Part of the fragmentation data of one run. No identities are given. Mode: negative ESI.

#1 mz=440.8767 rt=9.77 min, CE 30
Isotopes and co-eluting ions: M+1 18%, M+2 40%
59.0150 [3.4]
96.9664 [5.8]
265.1479 [100.0]
266.1501 [29.0]
267.1457 [64.1]
324.9195 [5.3]
360.8402 [2.8]
360.8989 [8.4]
386.9312 [2.9]
404.8471 [3.0]
404.9247 [11.9]
422.8312 [3.0]
422.8611 [48.7]
422.8816 [27.4]

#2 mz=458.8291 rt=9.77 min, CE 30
59.0144 [8.1]
340.8572 [9.7]
340.8651 [21.8]
340.8733 [24.3]
358.8796 [10.0]
358.9089 [24.9]
359.9411 [10.0]
376.8575 [61.2]
378.8761 [20.5]
396.8559 [86.4]
422.8241 [21.6]
422.8476 [24.3]
422.8638 [100.0]
422.8930 [32.4]
440.8737 [11.0]

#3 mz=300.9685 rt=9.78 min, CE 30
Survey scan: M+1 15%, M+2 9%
42.0044 [2.6]
43.0005 [17.8]
59.0131 [4.6]
126.9042 [12.5]
126.9111 [4.5]
200.9616 [11.4]
212.9088 [5.9]
220.8940 [64.4]
225.0273 [9.1]
226.9512 [18.2]
238.8890 [6.2]
238.9128 [6.2]
238.9584 [6.2]
244.9577 [3.2]
248.9848 [63.6]
282.8840 [10.2]
282.8988 [13.6]
282.9581 [100.0]

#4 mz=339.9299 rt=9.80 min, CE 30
61.9878 [17.7]
248.9795 [100.0]
321.8901 [4.0]

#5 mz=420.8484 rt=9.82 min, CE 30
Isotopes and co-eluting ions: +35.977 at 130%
59.0121 [27.1]
78.9566 [4.3]
116.9266 [7.9]
160.9908 [9.2]
265.1517 [7.9]
277.8800 [16.2]
278.9466 [12.2]
282.9558 [8.2]
317.8955 [17.3]
320.8799 [30.4]
342.8750 [40.5]
354.8581 [9.1]
366.8958 [14.0]
384.8391 [100.0]
384.8782 [45.2]
384.9118 [4.8]
384.9311 [9.5]
402.8395 [39.0]

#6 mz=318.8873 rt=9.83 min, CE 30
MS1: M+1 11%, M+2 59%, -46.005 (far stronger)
43.0005 [38.1]
116.9281 [31.4]
127.0538 [21.1]
145.0633 [100.0]
145.1001 [82.5]
154.9508 [41.3]
196.9100 [23.3]
223.0025 [18.6]
238.8888 [86.6]
256.8971 [33.3]
256.9556 [26.6]
282.8838 [20.9]
282.9625 [31.4]
300.8647 [36.0]
300.9195 [28.8]
300.9694 [21.6]
318.8908 [22.2]

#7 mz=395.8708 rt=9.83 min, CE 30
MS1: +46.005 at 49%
59.0138 [12.1]
59.0196 [24.3]
61.9875 [20.8]
116.9266 [59.9]
195.9044 [11.1]
255.8702 [16.9]
255.8856 [29.5]
274.8822 [17.5]
317.8980 [37.6]
341.8507 [29.2]
359.8585 [40.0]
359.9370 [100.0]
377.8463 [30.7]
377.8648 [30.7]

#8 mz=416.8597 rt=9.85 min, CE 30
59.0135 [23.2]
274.8870 [17.9]
298.8589 [9.3]
298.9123 [18.7]
316.8797 [37.5]
317.8925 [38.5]
318.8646 [9.6]
332.8801 [19.7]
336.8419 [22.0]
336.8694 [14.8]
340.8824 [19.9]
354.8466 [20.3]
362.8623 [10.3]
380.8229 [10.5]
380.8516 [100.0]
398.8161 [16.2]
398.8582 [88.1]
398.8898 [16.2]

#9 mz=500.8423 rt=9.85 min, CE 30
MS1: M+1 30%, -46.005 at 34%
43.0022 [15.1]
303.0546 [40.9]
418.8538 [48.1]
420.7903 [9.6]
422.8077 [29.0]
446.8190 [19.9]
446.8961 [79.5]
464.8139 [54.8]
464.8333 [29.5]
464.8670 [100.0]
482.8210 [91.1]
482.8474 [90.2]

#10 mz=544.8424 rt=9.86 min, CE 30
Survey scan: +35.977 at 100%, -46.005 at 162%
441.8232 [27.5]
441.8586 [22.0]
444.8524 [16.6]
448.8430 [27.8]
464.7836 [16.9]
464.8562 [17.0]
478.8125 [34.4]
482.7874 [23.0]
490.8181 [40.6]
490.8499 [40.6]
499.8729 [29.3]
508.8080 [85.7]
508.8277 [81.3]
508.8596 [22.2]
508.8850 [73.9]
526.7833 [24.1]
526.8273 [100.0]
526.8774 [20.3]

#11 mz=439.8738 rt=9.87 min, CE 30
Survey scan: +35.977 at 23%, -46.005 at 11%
43.0001 [3.2]
96.9610 [8.2]
265.1210 [2.6]
265.1443 [75.5]
266.1520 [100.0]
339.8600 [9.8]
377.8554 [2.3]
378.8558 [5.8]
385.8460 [10.5]
385.9356 [3.5]
403.8289 [4.8]
403.8568 [8.2]
421.8607 [15.8]
421.8765 [2.4]

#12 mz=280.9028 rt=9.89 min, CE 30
42.9997 [16.2]
59.0139 [14.2]
61.9883 [53.4]
198.9528 [34.8]
200.9041 [39.3]
200.9664 [26.2]
214.9175 [72.3]
218.9089 [45.6]
226.9543 [18.6]
262.9307 [100.0]

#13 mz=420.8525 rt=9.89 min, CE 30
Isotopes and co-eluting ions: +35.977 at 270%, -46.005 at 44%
42.0044 [5.6]
59.0135 [20.8]
78.9635 [5.8]
116.9323 [9.4]
119.0166 [7.1]
142.9261 [13.0]
276.8832 [3.6]
320.8886 [11.7]
340.8503 [16.0]
340.8914 [4.0]
354.8587 [12.3]
358.8676 [20.5]
358.9048 [4.1]
384.8365 [100.0]
384.8622 [6.4]
384.8852 [21.3]
384.9038 [51.1]
402.8396 [78.4]

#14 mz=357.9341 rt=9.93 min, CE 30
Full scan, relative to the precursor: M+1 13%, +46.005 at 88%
61.9887 [100.0]
258.9194 [46.9]
274.8897 [3.9]
339.8703 [5.4]

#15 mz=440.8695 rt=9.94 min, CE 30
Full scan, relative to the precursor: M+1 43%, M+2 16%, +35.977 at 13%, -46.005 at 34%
43.0003 [2.8]
265.1481 [58.7]
266.1487 [10.1]
267.1420 [48.1]
318.8896 [4.8]
338.8439 [4.1]
340.8780 [8.4]
360.8230 [3.8]
360.9243 [3.9]
362.8474 [2.3]
362.8951 [4.2]
378.8306 [2.1]
378.8567 [4.9]
386.9396 [5.3]
404.8266 [5.1]
404.8579 [3.2]
404.8914 [9.6]
422.8611 [100.0]

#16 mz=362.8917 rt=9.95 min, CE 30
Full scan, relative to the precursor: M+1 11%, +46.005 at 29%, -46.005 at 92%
42.9997 [34.5]
59.0148 [42.8]
61.9888 [18.3]
96.9602 [9.2]
220.8915 [39.2]
238.9002 [100.0]
256.9164 [14.9]
259.9196 [65.6]
265.1472 [25.2]
267.1504 [20.3]
278.9400 [58.9]
280.9024 [37.0]
282.9005 [31.3]
300.9193 [47.7]
318.8709 [16.6]
344.8737 [11.5]
344.8867 [5.8]
344.9250 [7.9]

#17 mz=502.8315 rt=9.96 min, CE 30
422.8642 [12.9]
440.8356 [9.6]
448.8460 [3.3]
448.8900 [38.6]
466.7909 [6.8]
466.8300 [100.0]
466.8649 [96.5]
484.8988 [6.9]

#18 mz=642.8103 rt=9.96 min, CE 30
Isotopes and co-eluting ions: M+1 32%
61.9859 [2.6]
546.8362 [14.8]
580.7571 [10.5]
588.7570 [7.9]
588.7844 [23.2]
588.8438 [10.6]
606.7864 [100.0]
606.8523 [10.5]
624.7504 [8.2]
624.8135 [2.7]

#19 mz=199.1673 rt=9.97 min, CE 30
42.0008 [16.4]
43.0003 [41.5]
59.0132 [34.1]
61.9892 [24.9]
116.9295 [75.3]
120.0170 [20.8]
121.0106 [7.0]
136.8652 [100.0]
136.9349 [7.4]
162.9771 [24.3]
180.9765 [42.6]
184.0139 [34.4]
199.1669 [26.8]

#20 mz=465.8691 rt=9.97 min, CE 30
59.0145 [15.6]
127.9743 [28.8]
265.1508 [41.5]
318.8810 [100.0]
362.8582 [38.8]
362.8826 [29.1]
362.8972 [24.2]
429.9462 [42.2]
447.8491 [21.5]
447.8703 [48.5]

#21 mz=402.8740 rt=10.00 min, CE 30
43.0004 [8.1]
59.0140 [44.4]
61.9879 [9.2]
96.9603 [5.3]
265.1464 [100.0]
282.9539 [6.0]
282.9752 [12.1]
286.9180 [9.1]
302.8914 [9.4]
317.8936 [12.8]
318.8792 [26.4]
330.9273 [6.5]
340.8635 [5.8]
366.9073 [79.8]
366.9616 [13.7]
384.8676 [25.5]
384.8820 [68.6]
384.9131 [53.7]

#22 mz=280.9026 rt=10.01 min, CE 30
59.0145 [34.9]
61.9879 [35.8]
214.9237 [100.0]
262.9209 [18.4]

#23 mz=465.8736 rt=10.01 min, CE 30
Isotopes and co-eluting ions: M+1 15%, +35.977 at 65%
61.9914 [17.7]
213.9618 [32.9]
362.8668 [42.8]
362.8897 [100.0]
362.9023 [42.8]
403.8510 [82.9]
403.8614 [75.3]
447.8628 [47.6]
465.8752 [32.4]

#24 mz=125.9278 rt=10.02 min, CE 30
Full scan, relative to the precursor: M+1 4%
41.9990 [100.0]
61.9909 [3.1]
95.9513 [3.1]
97.9362 [3.1]
125.9295 [13.2]

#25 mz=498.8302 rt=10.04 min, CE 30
43.0021 [3.2]
116.9329 [17.3]
194.9237 [6.7]
248.9753 [100.0]
325.1756 [14.5]
325.1936 [21.7]
396.8145 [12.8]
400.8304 [12.9]
418.8181 [9.9]
418.8482 [24.6]
422.8390 [39.6]
422.8774 [4.9]
444.8508 [18.6]
462.7854 [17.3]
462.8144 [55.2]
462.8578 [6.9]
480.7931 [10.6]
480.8248 [54.5]

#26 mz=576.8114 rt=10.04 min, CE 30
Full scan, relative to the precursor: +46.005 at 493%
43.0012 [2.8]
125.0271 [9.6]
154.9454 [5.4]
265.1376 [7.0]
289.0705 [51.2]
444.8156 [27.2]
522.8199 [9.8]
522.8440 [39.3]
540.7454 [100.0]
540.7911 [100.0]
540.8328 [80.0]
558.7922 [20.3]
558.8088 [10.2]

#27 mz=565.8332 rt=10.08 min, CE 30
61.9896 [11.1]
240.2784 [6.2]
240.9107 [14.4]
242.8560 [8.3]
400.8274 [13.3]
418.8558 [12.9]
444.8451 [61.9]
462.8274 [5.7]
462.8615 [35.3]
485.8451 [35.8]
503.8158 [44.7]
512.2958 [6.0]
529.8256 [100.0]
547.8073 [78.0]
547.8389 [46.6]
547.8768 [24.8]
547.9102 [9.3]
548.0695 [6.2]

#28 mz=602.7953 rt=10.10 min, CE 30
265.1460 [55.6]
465.8708 [39.3]
481.8433 [13.5]
508.9223 [13.8]
522.7822 [14.0]
522.8538 [14.0]
523.8786 [10.5]
524.8204 [19.3]
548.7886 [35.9]
548.8261 [66.1]
548.8685 [28.8]
548.8998 [10.8]
557.8035 [10.9]
566.7894 [100.0]
566.8188 [35.2]
566.8472 [11.0]
584.7955 [67.7]
584.8112 [31.5]

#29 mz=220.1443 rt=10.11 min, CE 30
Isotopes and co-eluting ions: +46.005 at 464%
59.0133 [5.7]
61.9885 [5.3]
108.0190 [5.7]
121.0719 [13.1]
148.0515 [26.1]
149.0611 [100.0]
150.0596 [2.1]
201.9625 [4.9]
205.1230 [51.0]

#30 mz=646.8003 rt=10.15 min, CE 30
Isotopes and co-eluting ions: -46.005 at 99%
265.1478 [10.0]
500.8269 [18.9]
507.8304 [19.4]
525.8404 [61.0]
541.8194 [11.5]
543.8278 [28.7]
543.8519 [24.0]
547.8226 [11.9]
568.9888 [11.7]
570.8631 [16.2]
584.8097 [11.9]
592.8085 [46.5]
592.8599 [33.0]
592.9130 [20.6]
610.7869 [100.0]
610.8607 [20.2]
628.7805 [25.5]
628.8149 [72.2]

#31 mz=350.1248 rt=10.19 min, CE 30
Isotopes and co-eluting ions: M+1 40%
96.9603 [5.3]
265.1468 [100.0]

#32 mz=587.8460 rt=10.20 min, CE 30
146.9650 [6.7]
422.8494 [6.3]
440.8739 [10.3]
456.8240 [9.0]
466.8667 [100.0]
484.8014 [4.6]
484.8231 [8.3]
507.8286 [6.3]
507.8628 [4.7]
525.8667 [11.3]
551.8269 [73.5]
551.8500 [27.4]
551.8867 [18.3]
552.2802 [4.9]
569.7764 [5.0]
569.8077 [14.9]
569.8472 [51.1]
569.9208 [4.6]

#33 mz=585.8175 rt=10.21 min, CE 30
422.8572 [10.2]
448.8923 [10.5]
464.8682 [34.7]
464.8990 [25.7]
466.8598 [38.0]
466.8781 [34.0]
482.8216 [10.9]
482.8463 [15.0]
505.8830 [9.2]
529.8165 [9.1]
549.8173 [100.0]
549.8510 [23.3]
549.8835 [17.4]
567.8120 [29.0]
567.8373 [10.3]
567.8668 [10.3]
567.8864 [13.0]
567.9008 [11.8]

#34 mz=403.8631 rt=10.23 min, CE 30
59.0145 [6.6]
61.9890 [14.1]
119.9443 [3.3]
198.9492 [9.3]
233.9292 [4.7]
258.9135 [11.3]
274.8907 [8.4]
282.9521 [11.6]
300.9210 [10.6]
302.9339 [3.5]
318.8788 [24.5]
318.9017 [11.6]
319.8812 [7.3]
341.8770 [5.6]
385.8676 [14.7]
385.8854 [6.8]
385.9334 [100.0]
385.9825 [6.0]

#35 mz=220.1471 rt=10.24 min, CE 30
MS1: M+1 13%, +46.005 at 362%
59.0152 [2.6]
61.9898 [7.0]
120.0217 [2.8]
121.0679 [6.2]
136.9373 [3.4]
148.0535 [27.4]
149.0611 [100.0]
160.0248 [2.6]
176.0760 [2.7]
177.1278 [2.7]
205.1214 [77.6]
220.1470 [67.0]

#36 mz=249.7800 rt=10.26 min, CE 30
249.9809 [100.0]
250.0028 [10.0]

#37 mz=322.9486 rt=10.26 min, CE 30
59.0145 [53.9]
143.0699 [10.5]
265.1388 [28.6]
265.1525 [100.0]
304.9416 [46.0]

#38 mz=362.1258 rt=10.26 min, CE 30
43.0007 [2.5]
61.9901 [12.9]
126.0546 [3.2]
198.1085 [19.2]
240.9101 [5.8]
258.9204 [100.0]
260.9108 [6.8]
262.9131 [7.6]

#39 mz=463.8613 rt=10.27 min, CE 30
42.9988 [3.8]
61.9882 [18.3]
302.9264 [20.3]
317.8914 [20.7]
320.8804 [67.7]
338.9008 [10.7]
360.9229 [27.6]
362.9132 [22.2]
364.8972 [100.0]
445.8274 [6.1]
445.8517 [24.6]

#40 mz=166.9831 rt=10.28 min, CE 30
59.9841 [7.5]
60.9949 [3.0]
120.9410 [100.0]
148.9726 [51.6]

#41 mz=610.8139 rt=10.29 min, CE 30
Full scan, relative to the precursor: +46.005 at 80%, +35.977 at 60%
146.9674 [31.8]
422.8594 [9.1]
489.9053 [58.9]
507.8575 [100.0]
574.8198 [53.2]
592.8504 [32.4]
592.9041 [10.8]

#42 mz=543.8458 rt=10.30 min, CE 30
248.9766 [12.1]
265.1561 [16.6]
396.8691 [13.9]
412.8243 [22.9]
413.8157 [11.3]
422.8642 [68.0]
424.8473 [19.1]
440.8730 [38.0]
463.8523 [13.7]
464.8741 [12.0]
465.8458 [16.0]
489.8055 [18.5]
489.8289 [16.4]
507.7856 [21.9]
507.8238 [18.6]
507.8582 [29.3]
525.8304 [100.0]
525.8818 [10.4]

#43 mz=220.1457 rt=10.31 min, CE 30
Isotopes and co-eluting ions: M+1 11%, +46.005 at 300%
61.9886 [9.0]
120.0230 [3.2]
121.0643 [8.0]
134.0371 [4.0]
148.0539 [41.4]
149.0596 [71.0]
154.9515 [2.2]
177.1219 [3.1]
204.1160 [3.9]
205.1217 [100.0]
220.1455 [86.2]

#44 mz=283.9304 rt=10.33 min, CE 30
43.0006 [11.1]
61.9884 [100.0]
74.0199 [4.1]
85.0275 [6.6]
180.9449 [24.9]
198.9525 [68.1]
237.8976 [11.0]

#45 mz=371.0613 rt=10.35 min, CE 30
59.0140 [100.0]
61.9882 [15.1]
79.9555 [2.6]
149.0039 [8.2]
218.0544 [5.7]
223.0260 [11.0]
223.9787 [10.1]
226.9956 [7.3]
246.9622 [6.1]
248.9702 [3.0]
256.9208 [7.7]
265.1472 [17.3]
270.9830 [3.2]
280.9025 [4.8]
282.9554 [4.9]
295.0481 [9.7]
334.8262 [3.5]
352.8652 [3.6]

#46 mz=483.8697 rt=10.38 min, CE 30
318.8857 [2.8]
320.8904 [4.1]
336.9032 [2.3]
352.8681 [3.2]
362.8547 [4.5]
362.8953 [7.1]
364.8915 [5.0]
380.8233 [6.1]
398.8466 [2.9]
403.8219 [2.6]
421.8604 [8.5]
422.8683 [5.9]
447.8224 [3.7]
447.8357 [3.2]
447.8598 [10.8]
447.8842 [2.8]
465.8298 [3.1]
465.8767 [100.0]

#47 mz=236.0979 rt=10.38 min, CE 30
61.9887 [100.0]

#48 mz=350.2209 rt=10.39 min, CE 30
61.9885 [2.9]
96.9610 [7.0]
265.1442 [100.0]
266.1555 [4.8]
350.2227 [14.1]

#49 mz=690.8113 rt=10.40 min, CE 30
569.8378 [100.0]
654.7927 [53.6]
654.8138 [26.8]
672.7732 [67.9]

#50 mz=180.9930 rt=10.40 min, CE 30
59.0172 [77.2]
98.9519 [100.0]

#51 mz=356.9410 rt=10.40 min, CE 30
43.0011 [3.6]
59.0145 [8.4]
61.9881 [100.0]
188.9348 [3.0]
257.9173 [14.9]
257.9325 [25.4]
280.9062 [3.7]
338.8997 [10.0]

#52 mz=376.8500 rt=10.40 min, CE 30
43.0007 [4.3]
59.0166 [20.2]
80.9171 [8.9]
248.9766 [31.1]
274.8849 [73.5]
340.8322 [18.2]
340.8660 [100.0]
340.8823 [21.2]
340.8914 [36.4]
358.8807 [24.9]

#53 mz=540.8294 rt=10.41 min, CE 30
318.8924 [25.4]
504.8079 [100.0]
522.8078 [48.9]

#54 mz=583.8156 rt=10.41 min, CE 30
119.9509 [20.3]
547.8199 [100.0]

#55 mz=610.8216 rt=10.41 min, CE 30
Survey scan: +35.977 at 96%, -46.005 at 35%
61.9897 [18.8]
440.8791 [100.0]
592.8279 [58.0]

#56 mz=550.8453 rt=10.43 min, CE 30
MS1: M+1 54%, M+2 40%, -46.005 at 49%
61.9891 [8.9]
146.9678 [34.3]
265.1438 [11.1]
318.8882 [25.1]
362.9005 [37.9]
380.9084 [21.3]
384.8748 [18.4]
403.8619 [96.5]
429.8762 [6.5]
444.8664 [6.6]
447.8738 [100.0]
465.8788 [50.1]
514.8199 [17.7]
514.8669 [10.6]
514.9036 [19.5]
514.9429 [51.9]
532.8129 [10.8]
532.8781 [9.9]

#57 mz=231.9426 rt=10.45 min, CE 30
61.9880 [100.0]
152.0337 [3.6]

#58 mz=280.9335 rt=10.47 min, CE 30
61.9901 [100.0]
218.9757 [41.5]
244.9063 [43.8]
262.8742 [56.8]

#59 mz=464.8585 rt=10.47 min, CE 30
59.0166 [7.6]
126.9826 [2.2]
146.9688 [17.6]
317.8822 [10.6]
317.9013 [15.5]
318.8891 [39.1]
361.8966 [100.0]
402.8552 [36.0]
403.8545 [31.6]
446.8492 [8.4]
446.9085 [21.0]

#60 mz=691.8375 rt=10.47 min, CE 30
61.9887 [6.1]
570.8386 [45.4]
570.8629 [46.0]
588.7982 [23.6]
655.8189 [100.0]
655.8768 [57.9]
673.7880 [10.1]

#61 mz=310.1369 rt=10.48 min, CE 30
42.0005 [16.5]
61.9871 [100.0]
87.0451 [9.5]
189.0998 [41.9]
207.1097 [43.9]
267.0187 [83.0]

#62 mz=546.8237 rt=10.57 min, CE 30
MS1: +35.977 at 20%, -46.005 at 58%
61.9893 [11.5]
119.9466 [7.6]
146.9669 [100.0]
219.0736 [7.5]
265.1473 [14.4]
302.9222 [4.4]
414.8223 [12.9]
425.8559 [20.6]
443.8292 [10.7]
466.8683 [8.2]
466.8895 [8.2]
484.9724 [8.4]
492.9159 [8.4]
510.8170 [3.9]
510.8365 [14.3]
528.7906 [11.7]
528.8386 [25.1]
528.8627 [32.8]

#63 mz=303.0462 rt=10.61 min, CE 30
42.9974 [6.4]
59.0155 [30.0]
61.9886 [100.0]
116.9309 [21.1]
125.0265 [21.9]
141.0034 [23.2]
147.0439 [23.7]
196.9731 [27.4]
284.9009 [49.5]

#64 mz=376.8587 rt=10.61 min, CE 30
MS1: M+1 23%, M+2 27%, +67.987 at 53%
59.0146 [12.4]
61.9870 [5.9]
116.9233 [9.4]
265.1542 [10.1]
274.8790 [11.3]
292.8913 [19.1]
314.8705 [11.0]
318.8998 [19.9]
340.8661 [100.0]
358.8307 [7.1]
358.8550 [10.6]

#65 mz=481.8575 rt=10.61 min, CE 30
265.1371 [9.1]
318.8884 [29.9]
318.9048 [19.9]
319.8867 [10.0]
361.9115 [21.2]
362.8919 [53.1]
396.8539 [100.0]
401.8430 [33.5]
419.8526 [34.3]
420.0841 [45.7]
423.3405 [22.9]
445.8246 [58.9]
445.8557 [70.7]

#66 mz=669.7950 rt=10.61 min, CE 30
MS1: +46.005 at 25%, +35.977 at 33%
146.9611 [52.1]
387.9092 [39.1]
465.8567 [100.0]
588.8217 [80.3]
633.8273 [66.7]
651.7797 [33.8]

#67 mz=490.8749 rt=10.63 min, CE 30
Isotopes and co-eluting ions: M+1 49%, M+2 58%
43.0007 [8.9]
59.0123 [33.8]
59.0170 [5.2]
60.9924 [100.0]
60.9969 [52.8]
146.9639 [57.4]
320.8594 [48.5]
387.8572 [53.3]
387.9006 [53.3]
387.9271 [26.6]

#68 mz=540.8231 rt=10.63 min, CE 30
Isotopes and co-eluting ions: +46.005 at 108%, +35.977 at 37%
61.9892 [6.5]
146.9698 [19.9]
194.9037 [3.8]
437.8926 [5.7]
478.7904 [12.0]
478.8395 [41.9]
504.7714 [18.4]
504.8115 [92.1]
522.8049 [25.0]
522.8188 [100.0]
522.8654 [6.2]

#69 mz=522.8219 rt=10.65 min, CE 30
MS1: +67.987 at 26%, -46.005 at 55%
59.0177 [11.6]
61.9871 [25.3]
116.9332 [12.2]
119.9548 [8.3]
121.9402 [27.1]
146.9640 [22.9]
163.8964 [9.7]
258.9222 [18.2]
385.1807 [22.2]
403.8781 [30.4]
419.8541 [54.2]
468.7811 [16.4]
486.8192 [100.0]
504.8127 [25.5]

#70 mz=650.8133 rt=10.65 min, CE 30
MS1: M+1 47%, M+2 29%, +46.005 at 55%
146.9666 [42.2]
513.8734 [33.8]
529.8356 [80.1]
574.8306 [47.7]
614.7871 [37.0]
632.7830 [100.0]
632.8256 [81.2]

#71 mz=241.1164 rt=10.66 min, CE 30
225.0302 [100.0]

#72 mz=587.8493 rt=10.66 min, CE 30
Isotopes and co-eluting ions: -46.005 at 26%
422.8748 [9.1]
466.8567 [47.6]
466.8775 [100.0]
507.8444 [9.9]
569.8390 [52.6]

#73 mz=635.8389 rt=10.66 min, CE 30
146.9735 [21.5]
491.8692 [39.3]
510.8166 [100.0]

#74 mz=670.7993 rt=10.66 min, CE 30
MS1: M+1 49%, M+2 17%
146.9687 [16.8]
466.8663 [100.0]
652.8503 [23.6]

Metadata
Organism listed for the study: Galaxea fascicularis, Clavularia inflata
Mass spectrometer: ABI Sciex 6600 TripleTOF
Study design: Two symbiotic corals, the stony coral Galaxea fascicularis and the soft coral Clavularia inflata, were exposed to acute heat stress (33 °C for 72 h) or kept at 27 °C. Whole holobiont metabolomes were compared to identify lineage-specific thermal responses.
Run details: material: whole coral holobiont; treatment: control (27 °C); method: HILIC, negative mode; time: 72 h; chromatography: HILIC; ACQUITY UPLC BEH Amide (100 x 2.1mm,1.7um)
Dataset: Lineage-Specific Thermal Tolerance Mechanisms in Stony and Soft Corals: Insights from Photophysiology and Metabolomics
